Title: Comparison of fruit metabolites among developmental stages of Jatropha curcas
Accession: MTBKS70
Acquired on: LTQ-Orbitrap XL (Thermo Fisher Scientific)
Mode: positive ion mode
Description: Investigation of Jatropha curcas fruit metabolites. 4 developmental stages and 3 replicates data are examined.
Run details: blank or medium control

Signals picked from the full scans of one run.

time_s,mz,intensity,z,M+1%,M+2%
656,254.211,1.8e4,-,-,-
656,188.720,1.8e4,-,-,-
656,172.055,1.6e4,-,-,-
658,415.197,2.0e4,-,-,-
658,284.258,1.8e4,-,-,-
658,188.738,1.8e4,-,-,-
658,217.143,1.6e4,-,-,-
660,125.096,1.9e4,-,-,-
662,231.178,2.7e4,-,-,-
662,299.258,2.3e4,-,-,-
662,201.112,2.1e4,-,-,-
664,214.152,2.0e4,-,-,-
664,127.112,1.8e4,-,-,-
664,242.183,1.7e4,-,-,-
666,227.128,2.2e4,-,-,-
666,242.211,1.7e4,-,-,-
668,223.063,2.3e4,-,-,-
670,315.308,1.9e4,-,-,-
670,139.112,1.8e4,-,-,-
670,325.197,1.8e4,-,-,-
670,829.388,1.8e4,-,-,-
672,235.190,1.8e4,-,-,-
674,563.330,2.3e4,-,-,-
674,180.026,2.1e4,-,-,-
674,255.268,1.6e4,-,-,-
675,545.943,4.0e4,-,-,-
675,149.023,2.9e4,-,-,-
675,309.987,2.4e4,-,-,-
675,178.036,2.3e4,-,-,-
675,227.016,1.7e4,-,-,-
675,270.214,1.7e4,-,-,-
677,551.853,5.1e4,-,-,-
677,235.185,4.8e4,-,-,-
677,534.935,2.0e4,-,-,-
677,199.096,1.7e4,-,-,-
679,235.175,4.6e4,-,-,-
679,197.190,4.1e4,-,-,-
679,188.728,2.2e4,-,-,-
679,198.902,1.7e4,-,-,-
679,626.278,1.7e4,-,-,-
679,158.000,1.6e4,-,-,-
681,276.199,1.8e4,-,-,-
681,231.159,1.7e4,-,-,-
681,129.054,1.6e4,-,-,-
683,194.138,1.8e4,-,-,-
683,173.081,1.7e4,-,-,-
685,109.101,2.9e4,-,-,-
685,198.900,2.0e4,-,-,-
685,822.407,2.0e4,-,-,-
685,311.182,1.7e4,-,-,-
687,172.055,2.1e4,-,-,-
687,270.242,2.0e4,-,-,-
687,684.202,2.0e4,-,-,-
687,175.036,1.9e4,-,-,-
689,164.136,1.8e4,-,-,-
689,294.155,1.7e4,-,-,-
689,298.237,1.7e4,-,-,-
691,548.596,2.2e4,-,-,-
691,415.448,1.7e4,-,-,-
693,415.197,1.7e4,-,-,-
693,200.172,1.7e4,-,-,-
695,231.141,2.6e4,-,-,-
695,146.071,2.3e4,-,-,-
695,188.738,1.9e4,-,-,-
695,270.214,1.6e4,-,-,-
697,200.136,2.7e4,-,-,-
697,356.352,2.0e4,-,-,-
699,300.216,2.2e4,-,-,-
699,285.269,2.0e4,-,-,-
699,312.175,1.7e4,-,-,-
700,309.227,2.3e4,-,-,-
700,168.031,2.1e4,-,-,-
702,244.238,1.8e4,-,-,-
704,118.086,1.7e4,-,-,-
706,612.289,1.7e4,-,-,-
710,235.191,1.9e4,-,-,-
712,251.051,3.3e4,-,-,-
714,552.354,2.1e4,-,-,-
714,553.929,1.8e4,-,-,-
714,216.196,1.6e4,-,-,-
716,415.448,2.1e4,-,-,-
716,235.075,1.7e4,-,-,-
718,553.260,5.5e4,-,-,-
718,159.113,2.2e4,-,-,-
718,205.026,1.8e4,-,-,-
719,534.935,1.9e4,-,-,-
721,100.076,1.8e4,-,-,-
721,427.378,1.8e4,-,-,-
721,271.263,1.8e4,-,-,-
721,577.838,1.6e4,-,-,-
721,315.308,1.6e4,-,-,-
723,558.585,1.8e4,-,-,-
723,172.105,1.8e4,-,-,-
725,225.037,2.4e4,-,-,-
725,205.030,2.0e4,-,-,-
725,222.037,1.7e4,-,-,-
725,1081.220,1.6e4,-,-,-
727,235.176,6.0e4,-,-,-
727,235.187,4.2e4,-,-,-
727,229.143,1.9e4,-,-,-
729,236.089,4.2e4,-,-,-
729,1080.551,3.7e4,-,-,-
729,231.159,1.7e4,-,-,-
731,238.165,2.1e4,-,-,-
731,282.242,2.1e4,-,-,-
731,188.728,2.0e4,-,-,-
731,376.048,1.6e4,-,-,-
731,158.000,1.6e4,-,-,-
733,188.730,2.1e4,-,-,-
733,241.198,2.0e4,-,-,-
735,187.115,1.6e4,-,-,-
737,1080.885,3.5e4,-,-,-
737,125.060,2.1e4,-,-,-
737,123.117,2.1e4,-,-,-
737,265.216,1.9e4,-,-,-
737,209.005,1.9e4,-,-,-
737,132.102,1.8e4,-,-,-
737,143.143,1.8e4,-,-,-
737,198.904,1.7e4,-,-,-
737,188.745,1.6e4,-,-,-
739,415.448,2.3e4,-,-,-
739,534.936,2.1e4,-,-,-
739,829.388,1.8e4,-,-,-
741,411.700,4.6e4,-,-,-
741,102.093,4.5e4,-,-,-
741,546.278,3.2e4,-,-,-
741,171.992,1.9e4,-,-,-
742,411.951,3.6e4,-,-,-
742,343.100,2.1e4,-,-,-
742,612.289,1.8e4,-,-,-
744,196.091,2.1e4,-,-,-
744,188.728,2.1e4,-,-,-
744,564.602,1.9e4,-,-,-
744,577.813,1.8e4,-,-,-
746,552.355,2.9e4,-,-,-
750,165.091,2.1e4,-,-,-
750,380.041,2.0e4,-,-,-
750,315.308,1.9e4,-,-,-
750,578.059,1.6e4,-,-,-
752,259.209,2.1e4,-,-,-
752,287.240,1.8e4,-,-,-
752,212.172,1.7e4,-,-,-
752,577.979,1.6e4,-,-,-
754,243.122,2.2e4,-,-,-
754,270.214,1.8e4,-,-,-
756,553.929,2.4e4,-,-,-
758,235.187,4.1e4,-,-,-
758,1080.217,2.3e4,-,-,-
758,184.112,1.9e4,-,-,-
758,146.067,1.8e4,-,-,-
760,231.141,2.2e4,-,-,-
760,415.448,1.9e4,-,-,-
760,164.136,1.8e4,-,-,-
761,198.904,1.7e4,-,-,-
763,268.061,5.0e4,-,-,-
763,194.042,3.2e4,-,-,-
763,260.089,1.6e4,-,-,-
765,297.076,3.0e4,-,-,-
765,822.408,1.8e4,-,-,-
767,146.071,1.6e4,-,-,-
769,102.090,4.1e4,-,-,-
769,563.330,2.4e4,-,-,-
769,270.206,1.7e4,-,-,-
771,235.175,6.4e4,-,-,-
771,1080.886,2.4e4,-,-,-
771,412.202,1.9e4,-,-,-
771,232.980,1.9e4,-,-,-
773,235.185,6.9e4,-,-,-
773,541.615,3.5e4,-,-,-
773,564.267,3.5e4,-,-,-
773,270.081,2.3e4,-,-,-
773,194.117,2.0e4,-,-,-
773,209.005,1.9e4,-,-,-
773,121.124,1.7e4,-,-,-
775,287.092,5.4e4,-,-,-
775,1080.551,2.5e4,-,-,-
775,309.227,2.3e4,-,-,-
775,309.987,2.0e4,-,-,-
775,1081.219,1.9e4,-,-,-
775,810.390,1.8e4,-,-,-
775,343.100,1.8e4,-,-,-
775,1140.654,1.7e4,-,-,-
775,254.211,1.7e4,-,-,-
775,376.029,1.7e4,-,-,-
777,253.180,1.9e4,-,-,-
779,163.000,2.8e4,-,-,-
779,579.608,2.0e4,-,-,-
779,214.152,1.9e4,-,-,-
781,254.009,3.8e4,-,-,-
781,427.378,1.8e4,-,-,-
781,325.197,1.8e4,-,-,-
781,245.045,1.8e4,-,-,-
782,235.188,3.4e4,-,-,-
782,255.029,2.0e4,-,-,-
782,558.919,1.6e4,-,-,-
784,149.039,1.9e4,-,-,-
784,182.139,1.7e4,-,-,-
786,232.021,5.0e4,-,-,-
786,168.123,4.8e4,-,-,-
786,324.069,2.9e4,-,-,-
